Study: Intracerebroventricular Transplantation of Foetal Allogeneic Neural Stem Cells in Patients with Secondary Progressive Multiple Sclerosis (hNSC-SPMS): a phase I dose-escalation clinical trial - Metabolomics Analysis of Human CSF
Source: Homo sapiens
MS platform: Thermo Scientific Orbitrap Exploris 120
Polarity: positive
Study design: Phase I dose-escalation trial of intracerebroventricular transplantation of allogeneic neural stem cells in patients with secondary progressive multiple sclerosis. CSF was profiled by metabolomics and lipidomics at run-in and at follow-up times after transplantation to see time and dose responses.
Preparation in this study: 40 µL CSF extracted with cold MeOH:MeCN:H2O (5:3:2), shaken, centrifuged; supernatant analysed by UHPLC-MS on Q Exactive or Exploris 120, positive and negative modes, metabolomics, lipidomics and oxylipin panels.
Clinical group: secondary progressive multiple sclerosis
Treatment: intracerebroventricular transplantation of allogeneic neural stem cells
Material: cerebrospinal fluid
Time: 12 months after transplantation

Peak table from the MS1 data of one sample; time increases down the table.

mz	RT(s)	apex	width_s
206.0946	108	3.6e5	1
197.5740	108	3.4e5	1
146.0601	108	3.3e5	2
158.0433	108	3.3e5	1
395.1381	108	3.2e5	1
279.0355	108	3.1e5	1
134.5522	108	3.0e5	1
146.5354	108	3.0e5	1
153.5479	108	2.8e5	1
138.0714	108	2.8e5	1
295.1289	108	2.8e5	1
214.4956	108	2.7e5	1
299.2581	108	2.6e5	82
201.5696	108	2.5e5	1
153.0487	108	2.4e5	1
162.5539	108	2.2e5	1
261.0087	108	2.1e5	2
142.0399	108	2.1e5	1
349.1834	108	2.0e5	1
155.0833	108	2.0e5	1
137.5301	108	1.8e5	1
158.0964	108	1.8e5	1
144.0374	108	1.7e5	1
261.0824	108	1.7e5	1
128.0707	108	1.6e5	59
152.5438	108	1.6e5	1
177.1209	108	1.6e5	1
222.0451	108	1.5e5	1
260.0455	108	1.5e5	1
134.5332	108	1.4e5	1
281.2475	108	1.4e5	59
278.0324	108	1.3e5	1
148.5332	108	1.2e5	1
159.0417	108	1.2e5	2
118.0501	108	9.8e4	2
668.1775	108	6.5e4	66
344.2279	108	2.7e5	1
143.1067	108	1.7e5	2
147.5338	108	1.5e5	2
269.1384	108	1.3e5	70
143.0703	108	1.0e5	2
87.0918	108	1.0e5	2
521.1357	108	9.1e4	9
117.9597	108	8.1e4	15
187.0965	108	6.5e4	14
113.0599	108	6.1e4	2
121.9663	108	5.1e5	4
110.5218	108	3.7e5	6
343.2116	108	3.5e5	84
149.9529	108	3.4e5	55
123.9645	108	3.2e5	4
115.9643	108	1.9e5	8
150.1277	108	1.6e5	1
152.0707	108	8.7e4	2
160.0967	108	8.7e4	2
111.9685	108	7.6e4	49
157.0859	108	7.3e4	3
173.0808	108	7.2e4	5
180.0996	109	6.7e5	2
225.1096	109	1.1e5	2
957.8367	109	8.6e4	2
891.3795	109	7.6e5	1
955.3352	109	7.4e5	1
891.8475	109	6.9e5	1
955.1208	109	6.8e5	1
836.0438	109	6.8e5	1
955.1925	109	6.5e5	1
891.6469	109	6.4e5	1
834.9196	109	5.9e5	1
891.4474	109	5.8e5	1
954.9777	109	5.7e5	1
836.1067	109	5.6e5	1
955.4068	109	5.1e5	1
786.8070	109	4.7e5	1
953.9066	109	4.7e5	1
890.6467	109	4.5e5	1
835.7318	109	4.1e5	1
890.3794	109	3.9e5	1
953.9775	109	3.9e5	2
954.1923	109	3.7e5	1
785.8078	109	3.3e5	1
835.0441	109	3.2e5	1
890.5790	109	3.2e5	1
836.9187	109	2.2e5	2
891.2459	109	1.9e5	2
953.7646	109	1.9e5	1
956.4789	109	1.8e5	2
786.5695	109	1.7e5	2
954.3349	109	1.7e5	1
892.9128	109	1.4e5	1
892.4459	109	1.4e5	1
956.5482	109	1.9e5	2
787.0423	109	1.1e5	3
893.7121	109	8.6e4	1
170.4693	109	8.2e4	2
101.5090	109	6.0e4	7
265.1183	110	7.6e5	1
287.1003	110	3.2e5	1
114.0915	110	6.4e5	1
362.2227	110	2.4e5	2
